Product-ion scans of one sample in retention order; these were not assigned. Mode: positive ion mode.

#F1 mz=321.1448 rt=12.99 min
peak_mz	Abund
90.975	11
94.955	10
125.017	40
164.059	30
165.048	22
177.086	26
197.047	21
205.774	8
218.113	100
218.162	9
220.875	47
221.026	15
221.111	41
223.110	36
231.860	38
263.123	19
265.131	40
286.871	39
290.121	49
291.153	28
291.827	35
305.124	21

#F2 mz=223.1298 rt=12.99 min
peak_mz	Abund
70.067	14
101.096	30
104.027	12
137.963	93
138.013	5
138.973	49
141.934	100
141.981	2
145.102	83
145.168	4
149.019	18
151.922	28
152.036	5
157.114	5
166.992	50
167.034	4
219.990	4

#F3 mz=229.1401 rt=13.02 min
peak_mz	Abund
84.089	26
84.113	2
100.935	2
111.081	64
111.101	14
111.140	3
116.930	63
116.986	4
123.076	45
123.115	2
140.857	7
159.005	49
172.933	53
172.967	4
175.968	27
176.000	5
186.182	24
190.940	31
194.146	8
203.222	9
204.171	12
229.143	100

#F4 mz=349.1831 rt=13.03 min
peak_mz	Abund
64.968	2
110.057	7
136.059	23
136.083	4
136.119	1
147.003	3
151.034	8
204.068	4
212.900	6
225.110	16
229.167	17
273.001	6
279.161	11
349.183	100

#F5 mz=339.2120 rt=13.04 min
peak_mz	Abund
61.092	2
123.039	32
123.106	3
140.143	45
167.036	21
202.810	2
221.073	32
225.111	23
225.160	2
235.129	9
239.118	12
279.158	40
279.217	3
279.249	2
284.882	4
307.151	48
307.218	4
307.248	1
309.168	14
339.212	100

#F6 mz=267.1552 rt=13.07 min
peak_mz	Abund
65.093	2
71.048	15
85.064	15
85.099	1
138.092	6
167.034	17
167.103	1
180.940	9
180.982	1
189.033	6
191.107	18
191.164	1
199.819	3
200.256	2
212.769	1
249.146	16
250.137	12
250.749	2
252.980	1
254.810	2
267.156	100

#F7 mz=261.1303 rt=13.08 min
peak_mz	Abund
150.036	44
150.077	3
150.091	3
162.007	2
185.130	44
185.191	2
185.210	2
191.844	5
200.198	10
202.905	17
203.044	5
221.114	41
221.193	2
259.098	1
261.129	100

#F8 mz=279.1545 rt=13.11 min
peak_mz	Abund
84.959	69
84.997	7
91.003	30
105.068	95
121.029	26
123.037	44
123.058	11
133.063	41
133.095	4
136.056	51
136.111	3
165.087	41
174.007	16
215.181	6
223.128	42
233.073	12
264.151	9
264.706	6
279.158	100

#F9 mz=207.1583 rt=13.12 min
peak_mz	Abund
60.056	19
84.959	100
96.941	42
105.947	28
118.974	7
123.081	24
166.941	33
168.101	72
168.160	4
170.906	67
170.932	8
170.959	3
174.104	45
174.141	3
203.251	10

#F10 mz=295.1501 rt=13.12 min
peak_mz	Abund
66.019	37
83.010	100
83.057	3
84.960	79
85.001	2
90.976	58
91.019	3
100.956	19
104.991	46
105.035	2
107.083	53
161.045	25
209.082	29
224.965	25
232.877	14
235.130	31
242.890	4
263.125	48
263.180	4
295.147	85

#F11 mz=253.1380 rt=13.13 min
peak_mz	Abund
83.049	35
84.958	80
84.993	4
85.011	2
89.058	22
89.092	2
98.033	64
108.081	4
121.030	23
121.988	49
124.119	62
140.915	82
140.955	8
140.996	2
142.118	18
159.082	15
159.144	13
195.208	3
208.129	100
208.194	6
253.141	42

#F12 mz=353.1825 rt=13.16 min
peak_mz	Abund
80.945	57
82.946	80
84.078	55
93.066	10
123.039	63
124.152	13
138.027	92
178.043	26
191.865	50
202.105	95
202.164	95
205.971	59
232.905	67
237.109	33
240.883	32
249.025	31
272.879	29
294.141	100
294.212	10
321.163	10
322.208	30
323.176	52

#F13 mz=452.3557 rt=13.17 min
peak_mz	Abund
167.068	9
167.150	2
218.898	3
225.108	6
225.138	1
249.044	12
249.088	1
249.123	16
257.157	5
279.155	6
279.332	4
285.112	6
308.754	1
309.865	9
331.312	2
353.890	1
365.229	7
394.405	1
436.238	7
446.203	2
452.357	100

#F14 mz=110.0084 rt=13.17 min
peak_mz	Abund
68.981	97
69.028	5
71.240	7
77.037	100
79.817	6
91.282	3

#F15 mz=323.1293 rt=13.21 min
peak_mz	Abund
89.021	73
98.069	100
98.096	11
98.119	4
186.910	38
189.037	42
190.976	33
190.992	18
191.012	5
206.248	7
206.263	4
225.107	24
233.069	17
239.031	36
239.065	4
246.121	4
261.182	15
264.901	73
264.956	5
264.994	4
268.932	4
297.215	9

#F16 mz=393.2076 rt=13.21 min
peak_mz	Abund
129.988	90
155.101	25
178.119	22
179.064	18
182.868	8
229.082	16
235.097	20
237.107	9
249.082	59
260.910	8
265.135	68
277.182	100
284.185	31
292.138	39
300.826	17
302.908	63
336.837	21
340.156	41
346.856	25
350.776	24
351.704	13
376.173	10

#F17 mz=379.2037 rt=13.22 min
peak_mz	Abund
80.946	32
207.204	10
217.074	15
220.166	59
221.170	44
223.088	62
233.733	12
303.786	38
303.960	8
312.257	6
314.827	34
314.858	7
321.128	18
321.250	100
323.178	89
323.238	6
334.197	23
335.864	14
347.145	29
362.190	21
364.217	77
364.325	5

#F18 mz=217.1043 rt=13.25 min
peak_mz	Abund
80.947	44
80.965	8
83.047	22
84.960	18
90.974	15
95.058	35
95.121	4
131.970	7
173.814	9
217.101	100

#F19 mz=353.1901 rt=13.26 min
peak_mz	Abund
80.945	29
136.058	4
137.070	16
184.132	11
194.020	20
213.910	32
220.884	9
231.080	27
231.099	9
237.108	19
238.288	4
239.116	37
239.999	12
245.130	4
252.871	35
275.125	13
281.169	22
284.260	13
289.131	27
318.092	31
337.200	27
353.188	100

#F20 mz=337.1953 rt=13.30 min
peak_mz	Abund
107.047	47
130.020	57
141.056	15
149.054	70
163.073	15
167.028	25
206.823	29
221.140	44
221.891	37
224.098	34
229.145	21
249.147	25
265.183	17
267.154	29
281.095	37
282.877	36
288.937	39
305.170	49
309.100	27
319.190	24
321.201	45
337.200	100

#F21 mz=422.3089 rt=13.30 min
peak_mz	Abund
80.946	19
89.060	32
97.025	37
132.923	5
143.848	5
167.066	6
200.883	9
285.973	4
304.881	11
305.100	7
308.123	9
318.907	6
333.818	16
338.152	14
376.304	53
376.354	5
381.222	8
393.225	26
405.188	5
406.296	10
420.464	6
422.310	100

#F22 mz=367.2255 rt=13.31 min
peak_mz	Abund
64.977	29
90.974	57
117.088	37
124.120	100
134.987	92
176.140	74
177.143	88
190.082	93
209.076	59
225.923	42
230.001	75
235.095	35
249.105	30
255.156	64
264.117	63
294.187	52
306.171	44
307.185	49
311.142	86
321.118	63
323.114	51
349.191	51

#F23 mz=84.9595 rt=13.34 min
peak_mz	Abund
84.685	100

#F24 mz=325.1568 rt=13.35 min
peak_mz	Abund
81.066	15
83.085	13
89.085	2
188.092	17
188.117	4
217.089	5
225.171	8
225.987	13
253.136	27
265.138	23
293.131	37
293.173	18
293.206	2
294.833	3
325.158	100

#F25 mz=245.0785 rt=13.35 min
peak_mz	Abund
60.046	4
73.026	43
102.074	12
128.139	64
157.102	100
157.153	7
157.166	7
158.905	29
161.958	26
176.891	25

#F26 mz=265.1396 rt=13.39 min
peak_mz	Abund
81.028	6
107.047	34
121.072	93
121.105	10
121.124	31
149.094	58
167.103	64
167.939	13
209.111	7
234.117	100
234.146	14
265.136	11

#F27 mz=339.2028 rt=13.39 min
peak_mz	Abund
71.050	76
93.030	63
123.077	23
128.068	53
139.071	79
185.165	41
192.889	32
211.091	35
222.839	100
239.122	47
248.136	35
251.096	54
265.140	29
267.152	79
277.108	54
280.053	29
280.888	24
309.160	20
321.207	68
323.194	26
330.687	29
331.780	29

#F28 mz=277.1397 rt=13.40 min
peak_mz	Abund
80.947	100
80.971	6
86.064	13
86.098	19
101.130	7
161.056	88
163.864	5
175.862	65
188.028	29
193.068	60
193.099	5
239.739	16
259.305	6

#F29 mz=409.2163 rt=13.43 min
peak_mz	Abund
80.947	25
82.944	61
123.043	54
151.038	61
180.917	68
180.955	9
196.890	100
207.081	15
221.077	21
223.090	30
224.111	11
265.141	97
330.870	24
346.871	34
351.185	25
356.865	10
367.825	14
368.169	25
377.194	28
379.202	19
394.188	24
409.216	78

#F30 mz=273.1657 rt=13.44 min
peak_mz	Abund
84.961	34
84.989	3
90.975	16
113.907	46
116.069	41
116.122	2
119.871	14
125.024	24
133.020	11
136.059	18
142.160	42
148.055	7
170.925	62
170.977	5
188.095	23
197.868	25
197.920	2
226.157	16
226.912	12
273.164	100

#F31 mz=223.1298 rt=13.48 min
peak_mz	Abund
87.024	34
93.067	100
93.108	6
93.129	3
109.099	28
119.917	8
137.026	13
137.962	38
142.932	23
146.934	31
191.195	5

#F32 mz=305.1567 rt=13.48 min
peak_mz	Abund
63.962	3
80.022	5
90.976	18
91.003	1
103.953	6
145.049	11
145.099	1
151.098	11
151.162	1
151.946	4
157.909	3
158.880	2
184.863	4
209.046	4
248.978	13
258.073	7
258.104	1
261.105	9
261.146	1
289.137	2
305.155	100

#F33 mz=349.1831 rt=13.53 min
peak_mz	Abund
74.059	2
86.009	3
123.041	19
123.092	1
180.949	21
186.196	2
235.093	13
237.109	15
237.177	2
275.125	8
275.154	3
293.133	6
293.716	1
296.316	2
313.015	11
315.122	7
315.969	4
334.198	6
349.182	100

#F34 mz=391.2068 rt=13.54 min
peak_mz	Abund
78.915	5
88.865	11
124.901	12
136.989	7
175.032	11
213.002	17
213.045	2
237.107	12
245.952	7
281.113	11
289.267	2
290.132	20
326.859	2
334.153	3
346.845	10
346.881	3
372.816	7
373.328	2
374.196	21
379.778	9
391.203	100

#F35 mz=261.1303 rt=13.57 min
peak_mz	Abund
70.062	15
84.958	31
84.984	3
97.064	21
109.980	12
111.078	43
111.121	2
111.135	2
134.978	20
143.084	21
143.126	1
146.182	4
150.986	2
163.078	8
178.158	2
179.070	16
179.108	2
196.954	29
197.004	2
211.072	8
212.944	14
261.129	100

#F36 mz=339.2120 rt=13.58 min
peak_mz	Abund
82.943	5
115.964	25
116.010	2
116.040	1
123.117	19
123.150	2
145.070	14
164.073	19
209.907	3
218.939	2
249.146	33
251.159	5
262.187	4
267.862	2
307.157	6
322.041	3
322.192	8
339.213	100

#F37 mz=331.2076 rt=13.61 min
peak_mz	Abund
80.948	2
84.957	5
97.103	7
97.130	1
123.081	13
123.127	1
162.963	4
197.075	2
197.112	7
197.143	1
198.013	2
228.158	10
228.240	1
242.871	1
260.061	4
266.881	1
283.230	1
286.753	3
328.995	5
329.033	1
331.208	100

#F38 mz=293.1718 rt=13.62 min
peak_mz	Abund
69.008	9
80.947	7
90.976	93
91.014	5
99.969	19
123.041	74
123.076	7
123.113	51
123.154	4
142.142	27
160.138	20
181.081	12
198.823	19
239.804	11
239.825	2
248.726	7
249.209	17
249.990	3
275.125	39
275.157	36
293.172	100

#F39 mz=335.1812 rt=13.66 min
peak_mz	Abund
135.052	20
145.016	62
148.072	17
167.878	15
198.872	25
205.889	3
216.910	2
237.295	4
247.132	14
253.139	16
257.889	20
268.860	9
279.157	3
288.852	22
291.178	23
298.802	6
301.140	22
335.181	100

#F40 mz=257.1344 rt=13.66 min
peak_mz	Abund
80.007	10
125.978	6
169.082	100
169.122	8
169.140	6
171.219	10
174.167	5
202.122	12
221.795	20

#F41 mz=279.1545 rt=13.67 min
peak_mz	Abund
80.946	34
124.987	24
136.127	2
136.167	12
138.962	53
148.837	82
148.903	4
149.020	100
171.111	34
171.141	7
178.132	48
178.170	4
198.851	17
198.865	9
212.949	17
213.940	66
225.809	14
237.193	5
264.153	37
279.150	19

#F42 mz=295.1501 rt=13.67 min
peak_mz	Abund
69.070	100
80.948	32
90.973	36
91.016	4
95.083	69
95.124	4
100.084	43
167.132	7
170.199	17
181.081	90
186.928	54
186.957	8
206.060	22
214.920	28
226.986	37
235.093	36
235.124	5
235.177	4
248.804	65
251.121	27
277.143	5
295.147	92

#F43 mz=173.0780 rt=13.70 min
peak_mz	Abund
78.022	58
78.055	4
78.068	3
83.928	100
89.080	56
92.948	15
97.966	86
97.999	3
100.934	55
131.124	11
131.927	22
131.942	7
155.067	28

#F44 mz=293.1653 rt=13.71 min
peak_mz	Abund
81.069	39
90.977	51
91.016	3
91.052	55
121.034	65
123.089	19
125.992	25
145.858	6
164.927	28
187.861	16
221.125	100
278.135	35

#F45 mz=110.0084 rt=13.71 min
peak_mz	Abund
66.571	8
68.981	100

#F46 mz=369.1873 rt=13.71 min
peak_mz	Abund
80.945	40
104.999	60
116.087	100
116.119	7
123.115	28
131.036	11
138.120	78
157.035	13
182.803	7
182.916	21
183.846	6
206.869	41
211.094	16
227.088	62
232.872	14
234.993	71
235.099	20
237.102	71
318.920	43
326.185	25
336.988	18
369.187	9

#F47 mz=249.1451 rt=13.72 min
peak_mz	Abund
91.992	34
92.011	5
127.009	37
135.818	26
139.003	44
139.049	4
150.092	74
150.128	8
161.024	100
190.200	24
200.932	13
201.034	70
217.842	11
231.026	68
231.089	22
240.742	21
245.778	22

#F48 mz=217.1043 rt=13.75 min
peak_mz	Abund
62.017	53
80.946	56
82.946	48
82.970	5
84.962	43
84.973	11
85.063	75
102.086	66
106.081	60
128.941	25
136.932	20
140.912	38
140.938	10
160.990	81
161.021	6
186.798	18
203.188	14
217.103	100

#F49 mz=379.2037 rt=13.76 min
peak_mz	Abund
80.022	44
84.959	43
107.967	65
135.037	44
137.091	12
182.183	20
194.113	46
199.107	62
221.111	71
244.870	46
251.161	55
276.188	40
321.159	96
323.105	41
323.260	82
347.660	15
349.195	70
362.760	34
363.155	18
363.174	48
363.687	11
379.203	100

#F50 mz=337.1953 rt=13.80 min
peak_mz	Abund
80.948	20
100.075	34
118.073	47
134.157	8
135.912	5
151.073	27
205.120	36
206.898	22
212.010	10
240.289	3
264.225	8
267.025	20
267.234	7
275.161	21
276.856	37
279.191	14
287.335	10
305.172	30
307.188	16
320.306	3
333.092	30
337.194	100

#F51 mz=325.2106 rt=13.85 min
peak_mz	Abund
64.978	85
84.996	10
85.996	26
86.093	79
89.059	47
92.055	48
160.109	25
166.886	55
208.076	9
223.150	7
227.211	10
237.071	67
256.100	12
257.075	79
257.800	16
267.153	37
285.158	6
293.170	100
294.131	54
294.175	14
298.715	6
300.828	23

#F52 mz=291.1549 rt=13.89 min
peak_mz	Abund
84.959	19
90.976	36
135.039	18
162.912	4
175.857	11
207.069	100
207.189	13
211.110	49
211.174	3
232.202	26
232.241	3
247.060	32
248.070	43
248.110	3
248.139	6
251.066	3
274.140	8
291.152	61

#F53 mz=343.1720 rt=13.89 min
peak_mz	Abund
89.058	58
89.079	4
95.134	5
158.028	28
161.023	9
183.100	7
213.069	40
231.074	100
231.118	12
231.157	3
233.085	28
243.081	7
247.887	4
252.820	21
262.328	7
273.174	78
285.164	17

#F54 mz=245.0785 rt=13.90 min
peak_mz	Abund
64.926	8
84.958	100
84.999	5
85.997	69
93.967	79
93.993	8
94.015	3
115.032	66
115.079	2
131.003	4
142.920	53
142.973	2
160.112	72
160.176	3
203.950	21
205.116	15

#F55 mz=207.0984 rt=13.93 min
peak_mz	Abund
82.071	38
84.028	38
94.078	82
94.103	7
94.119	4
107.061	42
107.084	100
107.141	5
113.008	63
120.953	17
133.172	8
137.106	32
166.954	44
177.101	51
179.989	58
180.034	4
181.075	7
191.068	61
199.130	13
199.161	3

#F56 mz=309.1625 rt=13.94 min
peak_mz	Abund
80.946	9
94.085	3
95.047	38
95.104	3
139.843	6
164.006	12
169.047	35
169.068	8
169.099	3
176.994	42
187.058	5
211.022	8
217.867	11
221.024	16
227.021	32
236.853	6
255.187	3
260.847	9
279.115	8
279.151	14
280.157	10
309.165	100

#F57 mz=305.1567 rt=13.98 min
peak_mz	Abund
62.979	6
73.051	2
80.946	5
90.974	8
135.002	5
159.039	2
175.124	4
176.031	2
177.039	3
202.102	2
219.877	2
225.004	1
233.117	4
235.903	2
252.911	5
266.088	4
267.039	4
267.066	1
273.126	9
275.121	4
287.254	1
305.157	100

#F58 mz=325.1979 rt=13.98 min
peak_mz	Abund
84.960	59
86.094	28
90.978	86
92.058	24
111.040	39
123.116	38
126.973	84
162.871	53
178.948	95
190.067	67
190.092	92
206.881	42
222.912	28
225.264	16
233.164	50
235.968	16
236.851	34
251.125	32
280.839	32
293.169	62
293.365	16
294.171	100

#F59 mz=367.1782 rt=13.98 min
peak_mz	Abund
100.077	27
137.058	40
161.030	31
167.165	23
177.086	20
187.081	51
198.134	20
206.891	23
237.108	100
237.781	26
238.112	25
261.792	25
263.124	25
268.168	21
269.836	34
277.139	53
279.116	51
293.135	15
293.172	78
309.110	40
321.120	41
337.160	16

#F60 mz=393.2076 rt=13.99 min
peak_mz	Abund
80.949	80
90.974	89
107.967	29
109.084	23
123.038	30
159.875	64
231.136	29
237.113	100
255.187	17
289.127	40
294.178	45
294.204	15
307.151	38
330.732	7
335.871	35
348.141	66
350.189	31
363.171	22
363.210	28
364.220	57
366.181	13
375.977	17

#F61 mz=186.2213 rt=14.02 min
peak_mz	Abund
69.069	32
72.982	18
74.094	77
84.051	28
84.960	62
101.965	21
114.970	10
128.911	7
130.160	50
186.219	100

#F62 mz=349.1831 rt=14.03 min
peak_mz	Abund
80.946	4
90.975	24
102.877	3
109.024	2
116.049	19
120.010	8
121.025	13
123.077	7
134.995	3
164.105	5
207.037	19
207.073	3
235.094	26
252.206	11
262.967	9
282.074	13
285.793	7
291.152	14
307.976	4
319.760	6
320.149	8
349.183	100

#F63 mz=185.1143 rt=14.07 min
peak_mz	Abund
61.040	9
65.881	6
74.096	100
84.957	14
96.089	27
98.961	39
99.970	38
100.956	54
101.962	35
102.011	1
110.074	6
116.972	25
117.016	2
128.959	18
130.157	33
131.161	11
167.973	28
175.110	7

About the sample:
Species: Homo sapiens
Acquired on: 6540 Q-TOF LC/MS
Study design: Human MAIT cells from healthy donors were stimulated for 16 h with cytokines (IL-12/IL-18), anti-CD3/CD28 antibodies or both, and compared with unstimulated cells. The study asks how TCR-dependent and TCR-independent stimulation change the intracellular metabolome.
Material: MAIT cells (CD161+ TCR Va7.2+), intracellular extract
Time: 16 h
Treatment: anti-CD3/CD28 antibodies
Dataset: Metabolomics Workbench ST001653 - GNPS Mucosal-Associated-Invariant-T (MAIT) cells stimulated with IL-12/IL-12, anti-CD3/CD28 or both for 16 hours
